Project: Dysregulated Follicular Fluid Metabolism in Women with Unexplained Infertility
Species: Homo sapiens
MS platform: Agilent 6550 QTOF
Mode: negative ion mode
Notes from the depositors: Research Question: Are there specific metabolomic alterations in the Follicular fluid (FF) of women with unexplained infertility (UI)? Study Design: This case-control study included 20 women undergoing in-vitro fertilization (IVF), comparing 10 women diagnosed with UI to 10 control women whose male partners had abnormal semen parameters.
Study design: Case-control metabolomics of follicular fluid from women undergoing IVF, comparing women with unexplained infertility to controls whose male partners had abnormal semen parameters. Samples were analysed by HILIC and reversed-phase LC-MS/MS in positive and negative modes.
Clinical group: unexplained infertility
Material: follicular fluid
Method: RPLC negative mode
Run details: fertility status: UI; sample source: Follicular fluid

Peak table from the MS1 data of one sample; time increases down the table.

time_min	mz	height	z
5.64	220.8482	4.8e2	-
5.64	141.8644	4.8e2	-
5.64	240.9875	4.3e2	-
5.64	178.9905	4.3e2	-
5.64	485.0051	3.8e2	-
5.66	304.9817	9.2e2	-
5.66	150.8603	8.6e2	-
5.66	204.9882	6.9e2	-
5.66	278.9833	5.8e2	-
5.66	386.9895	5.6e2	-
5.66	334.9889	4.8e2	-
5.66	430.9830	4.6e2	-
5.66	228.9816	4.6e2	-
5.66	312.9948	4.5e2	-
5.66	371.1206	3.8e2	-
5.66	142.9930	3.8e2	-
5.66	619.3317	3.3e2	-
5.69	280.9978	7.5e2	-
5.69	294.9805	6.7e2	-
5.69	440.9908	6.7e2	-
5.69	452.9964	6.6e2	-
5.69	194.0807	5.0e2	-
5.69	210.8971	4.6e2	-
5.69	434.0005	3.4e2	-
5.69	518.9935	3.4e2	-
5.69	142.9479	3.3e2	-
5.71	324.9878	8.8e2	-
5.71	418.9960	6.8e2	-
5.71	159.8466	6.6e2	-
5.71	346.9909	6.5e2	-
5.71	394.9857	6.1e2	-
5.71	428.9852	5.7e2	-
5.71	186.8723	4.4e2	-
5.71	190.9930	4.3e2	-
5.71	202.7997	3.4e2	-
5.73	281.0605	1.3e3	-
5.73	288.9931	5.6e2	-
5.73	226.9911	5.6e2	-
5.73	214.9925	5.5e2	-
5.73	420.9972	5.4e2	-
5.73	130.9235	5.3e2	-
5.73	457.0042	4.7e2	-
5.73	258.9962	4.6e2	-
5.73	143.1062	4.1e2	-
5.73	213.0204	2.9e2	-
5.74	364.9842	6.6e2	-
5.74	384.9947	6.1e2	-
5.74	372.9890	4.9e2	-
5.74	193.1584	2.9e2	-
5.74	156.9524	2.9e2	-
5.76	381.1352	2.1e3	1
5.76	157.8608	9.2e2	-
5.76	382.1766	8.8e2	-
5.76	416.9930	7.7e2	-
5.76	292.9809	7.1e2	-
5.76	392.9947	6.2e2	-
5.76	242.9801	5.9e2	-
5.76	425.1962	5.5e2	-
5.76	236.9866	4.9e2	-
5.76	331.1466	3.0e2	-
5.78	432.9901	6.9e2	-
5.78	134.0721	6.0e2	-
5.78	143.8861	5.7e2	-
5.78	447.0062	5.7e2	-
5.78	284.9906	5.2e2	-
5.78	526.9968	4.1e2	-
5.78	517.0006	3.9e2	-
5.78	501.0123	3.7e2	-
5.78	553.0008	3.3e2	-
5.79	384.1552	8.4e2	-
5.79	396.9972	7.6e2	-
5.79	324.9817	7.5e2	-
5.79	204.9900	7.5e2	-
5.79	169.1208	7.4e2	-
5.79	450.9994	6.9e2	-
5.79	330.9213	6.3e2	-
5.79	469.0271	5.5e2	-
5.79	393.1863	5.2e2	-
5.79	406.9939	5.1e2	-
5.79	488.9961	5.0e2	-
5.79	348.1907	4.7e2	-
5.79	252.9888	4.1e2	-
5.79	228.9846	3.9e2	-
5.79	178.0624	3.7e2	-
5.79	194.8925	3.7e2	-
5.84	330.9825	9.7e2	-
5.84	350.1125	8.0e2	-
5.84	350.9967	7.1e2	-
5.84	384.9870	6.7e2	-
5.84	230.9838	6.5e2	-
5.84	495.0128	5.9e2	-
5.84	366.9935	5.8e2	-
5.84	348.2222	4.2e2	-
5.84	202.9899	4.2e2	-
5.84	256.7659	3.6e2	-
5.84	209.0002	3.5e2	-
5.84	443.2119	2.7e2	-
5.85	316.9849	1.0e3	-
5.85	286.9907	9.2e2	-
5.85	115.9188	6.5e2	-
